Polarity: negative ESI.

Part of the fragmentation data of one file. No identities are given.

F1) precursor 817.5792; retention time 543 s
817.5787(100.0) 202.0788(5.0) 90.8433(5.0)

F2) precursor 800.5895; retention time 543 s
800.5897(100.0)

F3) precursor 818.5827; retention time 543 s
818.5831(44.6) 802.5959(4.2) 801.5929(15.2) 800.5897(29.5) 203.0821(17.1) 202.0788(100.0) 145.9630(21.2) 126.9646(5.6) 120.0316(6.3) 80.0016(4.9)

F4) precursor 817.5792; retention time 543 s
817.5798(100.0)

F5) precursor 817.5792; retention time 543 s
203.0816(14.0) 202.0788(100.0)

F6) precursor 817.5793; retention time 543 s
817.5792(100.0) 202.0788(7.5) 90.8434(5.0)

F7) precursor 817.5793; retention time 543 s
817.5793(100.0) 202.0788(2.0) 90.8434(5.2)

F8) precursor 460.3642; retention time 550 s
460.3643(100.0)

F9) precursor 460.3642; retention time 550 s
202.0788(10.2) 61.9884(100.0)

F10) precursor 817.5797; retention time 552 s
817.5797(100.0) 202.0788(11.5) 90.8434(4.9)

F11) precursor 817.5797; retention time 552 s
817.5797(100.0) 202.0788(7.4) 90.8434(5.1)

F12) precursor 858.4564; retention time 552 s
858.4565(100.0)

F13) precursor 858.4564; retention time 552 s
858.4573(57.3) 789.3869(33.4) 152.9961(100.0)

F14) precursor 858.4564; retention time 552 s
858.4575(60.9) 789.3868(36.8) 152.9960(100.0)

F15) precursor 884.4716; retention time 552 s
884.4716(100.0)

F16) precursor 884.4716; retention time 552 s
884.4722(63.5) 815.4018(39.9) 435.2518(5.9) 152.9961(100.0) 96.9698(6.5)

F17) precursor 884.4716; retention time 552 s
884.4722(63.1) 815.4017(39.1) 152.9961(100.0)

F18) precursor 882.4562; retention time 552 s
882.4573(62.5) 813.3873(41.1) 152.9962(100.0)

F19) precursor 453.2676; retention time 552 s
453.2676(100.0)

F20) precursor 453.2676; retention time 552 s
453.2678(100.0) 202.0788(8.5) 116.9287(66.2) 115.9208(25.4) 99.9259(44.1)

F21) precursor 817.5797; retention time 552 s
699.6342(100.0) 89.0245(94.4)

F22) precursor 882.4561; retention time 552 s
882.4581(100.0) 813.3875(22.4) 152.9962(39.5)

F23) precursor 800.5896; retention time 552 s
800.5897(100.0)

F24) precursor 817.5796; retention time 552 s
817.5797(100.0) 202.0788(7.0) 90.8434(5.0)

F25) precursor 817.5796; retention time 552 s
817.5800(100.0) 202.0788(7.5) 90.8434(5.0)

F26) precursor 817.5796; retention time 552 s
817.5779(100.0) 699.6335(25.9)

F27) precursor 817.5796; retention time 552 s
817.5782(100.0)

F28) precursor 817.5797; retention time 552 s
817.5792(100.0) 202.0788(7.5) 90.8434(5.1)

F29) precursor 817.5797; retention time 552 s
817.5795(100.0) 202.0788(10.4)

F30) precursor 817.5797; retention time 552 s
817.5802(100.0) 202.0788(7.2)

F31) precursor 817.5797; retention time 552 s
817.5795(100.0)

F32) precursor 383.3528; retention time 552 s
217.0658(4.2) 216.0818(5.1) 203.0821(17.2) 202.0788(100.0) 145.9630(21.4) 126.9646(6.9) 120.0316(7.0) 115.9208(10.6) 101.9833(4.4) 80.0016(6.6)

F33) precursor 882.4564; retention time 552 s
882.4565(100.0)

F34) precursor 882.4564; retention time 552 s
882.4580(100.0) 814.3911(2.3) 813.3872(18.5) 637.3043(2.8) 433.2365(4.8) 379.1428(3.3) 202.0788(1.9) 171.0065(1.3) 152.9962(31.9) 98.0522(5.1)

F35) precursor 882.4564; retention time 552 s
882.4574(100.0) 814.3903(2.6) 813.3867(21.2) 637.3031(3.1) 433.2364(6.0) 379.1426(3.3) 202.0788(3.4) 152.9961(35.5) 98.0522(5.1)

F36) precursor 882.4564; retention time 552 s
882.4575(100.0) 813.3871(21.7) 152.9961(37.2)

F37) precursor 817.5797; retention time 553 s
817.5798(100.0)

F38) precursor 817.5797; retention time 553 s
817.5797(100.0) 203.0819(1.3) 202.0788(7.6) 90.8434(5.1)

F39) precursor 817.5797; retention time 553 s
817.5794(100.0) 202.0788(9.1)

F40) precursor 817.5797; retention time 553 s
817.5793(100.0) 699.6340(9.2) 202.0788(17.9)

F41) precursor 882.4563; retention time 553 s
882.4575(100.0) 813.3871(20.1) 433.2361(5.4) 379.1428(3.4) 152.9961(31.6) 98.0522(5.1)

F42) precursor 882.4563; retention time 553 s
882.4576(100.0) 813.3870(22.1) 152.9961(36.6)

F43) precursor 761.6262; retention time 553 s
761.6261(100.0) 698.6290(4.6) 202.0788(8.3) 84.6262(5.1)

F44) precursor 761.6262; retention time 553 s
761.6257(100.0) 698.6278(5.0) 202.0788(10.2) 84.6262(5.0)

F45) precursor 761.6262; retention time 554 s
761.6265(100.0) 698.6289(4.3) 202.0788(9.1) 84.6263(5.0)

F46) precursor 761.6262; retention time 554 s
761.6268(100.0) 202.0788(8.7)

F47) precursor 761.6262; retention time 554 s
761.6262(100.0) 202.0788(8.1)

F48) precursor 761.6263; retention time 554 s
698.6284(22.7) 202.0788(100.0)

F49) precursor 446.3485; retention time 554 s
203.0821(16.9) 202.0788(100.0) 181.0717(4.6) 145.9630(20.8) 144.9234(6.1) 126.9646(6.6) 120.0316(6.2) 115.9208(10.1) 100.9336(6.2) 80.0016(4.6)

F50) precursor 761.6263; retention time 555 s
761.6263(100.0)

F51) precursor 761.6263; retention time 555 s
698.6322(29.2) 202.0788(100.0)

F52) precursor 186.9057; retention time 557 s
186.9059(100.0) 61.9885(52.8)

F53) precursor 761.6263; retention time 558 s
761.6261(100.0) 698.6302(5.4) 203.0820(2.3) 202.0788(16.5)

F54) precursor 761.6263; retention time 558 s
761.6262(100.0) 202.0788(8.4)

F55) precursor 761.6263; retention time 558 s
761.6265(100.0) 202.0788(9.1)

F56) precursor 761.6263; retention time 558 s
761.6264(100.0) 202.0788(15.6)

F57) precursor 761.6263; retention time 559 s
761.6260(100.0) 698.6304(4.7) 202.0788(8.1) 84.6262(5.0)

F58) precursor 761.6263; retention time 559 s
761.6262(100.0) 202.0788(9.1)

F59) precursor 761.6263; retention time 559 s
761.6255(100.0) 202.0788(8.9)

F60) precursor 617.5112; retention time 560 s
617.5112(100.0)

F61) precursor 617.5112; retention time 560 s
617.5121(100.0) 202.0788(45.0)

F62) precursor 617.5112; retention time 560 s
617.5115(100.0) 202.0788(77.7)

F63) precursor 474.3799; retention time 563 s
474.3799(100.0)

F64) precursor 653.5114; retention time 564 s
653.5110(72.9) 202.0788(100.0)

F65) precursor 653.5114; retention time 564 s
653.5123(100.0) 202.0788(86.6)

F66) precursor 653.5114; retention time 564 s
653.5114(100.0)

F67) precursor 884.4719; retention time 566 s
884.4719(100.0)

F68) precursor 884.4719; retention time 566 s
884.4721(70.2) 816.4055(4.9) 815.4019(40.9) 639.3179(7.5) 435.2517(6.9) 379.1427(3.9) 281.2489(4.4) 202.0788(5.0) 152.9960(100.0) 96.9697(6.1)

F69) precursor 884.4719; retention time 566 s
884.4724(64.3) 815.4022(39.8) 152.9961(100.0)

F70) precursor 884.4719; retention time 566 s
884.4720(58.0) 815.4017(35.7) 152.9960(100.0)

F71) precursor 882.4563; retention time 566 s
882.4559(62.4) 813.3860(38.8) 152.9960(100.0)

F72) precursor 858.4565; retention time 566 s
858.4566(100.0)

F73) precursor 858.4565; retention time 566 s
858.4568(57.4) 789.3866(36.1) 613.3021(5.8) 409.2359(6.7) 152.9961(100.0) 96.9697(6.2)

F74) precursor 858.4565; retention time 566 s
858.4567(60.9) 789.3867(37.6) 152.9961(100.0)

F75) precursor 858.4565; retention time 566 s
858.4571(58.7) 789.3871(38.3) 152.9961(100.0)

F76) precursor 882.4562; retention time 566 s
882.4572(100.0) 813.3870(21.7) 152.9961(34.4)

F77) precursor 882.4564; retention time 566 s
882.4575(100.0) 814.3904(2.6) 813.3870(20.0) 637.3027(3.1) 433.2361(5.6) 379.1426(3.6) 279.2330(1.4) 202.0788(1.9) 152.9961(32.2) 98.0522(5.2)

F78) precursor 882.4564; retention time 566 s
882.4572(100.0) 814.3897(2.6) 813.3870(20.6) 637.3026(3.1) 433.2361(5.5) 379.1428(3.6) 202.0788(2.9) 152.9961(33.3) 98.0522(5.1)

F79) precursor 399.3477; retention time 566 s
399.3477(100.0)

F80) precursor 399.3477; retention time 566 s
399.3475(100.0) 72.9930(10.0)

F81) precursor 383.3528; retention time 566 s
383.3528(100.0)

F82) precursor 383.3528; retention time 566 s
383.3531(100.0) 337.3478(21.2)

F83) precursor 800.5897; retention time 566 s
800.5897(100.0)

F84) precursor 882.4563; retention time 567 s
882.4574(100.0) 813.3868(20.3) 433.2363(5.6) 152.9961(34.9) 98.0522(5.2)

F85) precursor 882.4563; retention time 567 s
882.4573(100.0) 813.3868(22.9) 433.2361(5.7) 152.9961(35.3) 98.0522(5.1)

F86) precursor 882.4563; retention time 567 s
882.4576(100.0) 813.3873(22.2) 433.2365(5.8) 152.9962(36.3) 98.0522(5.2)

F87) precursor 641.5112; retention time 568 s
641.5114(100.0) 202.0788(85.3)

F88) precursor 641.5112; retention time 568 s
641.5123(89.4) 202.0788(100.0)

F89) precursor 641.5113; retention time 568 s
641.5113(100.0)

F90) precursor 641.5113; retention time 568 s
641.5110(100.0) 202.0788(87.7)

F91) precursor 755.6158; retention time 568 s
755.6129(100.0) 202.0788(17.0)

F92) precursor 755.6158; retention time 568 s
755.6039(100.0)

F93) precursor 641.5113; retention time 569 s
641.5114(100.0) 202.0788(93.8)

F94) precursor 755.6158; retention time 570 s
755.6158(100.0)

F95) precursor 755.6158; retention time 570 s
755.6021(100.0)

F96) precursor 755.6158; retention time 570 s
755.6105(100.0)

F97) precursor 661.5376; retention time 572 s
661.5370(100.0)

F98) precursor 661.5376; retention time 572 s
661.5380(100.0)

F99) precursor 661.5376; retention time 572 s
661.5377(100.0)

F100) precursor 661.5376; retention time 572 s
661.5377(100.0) 202.0788(26.1)
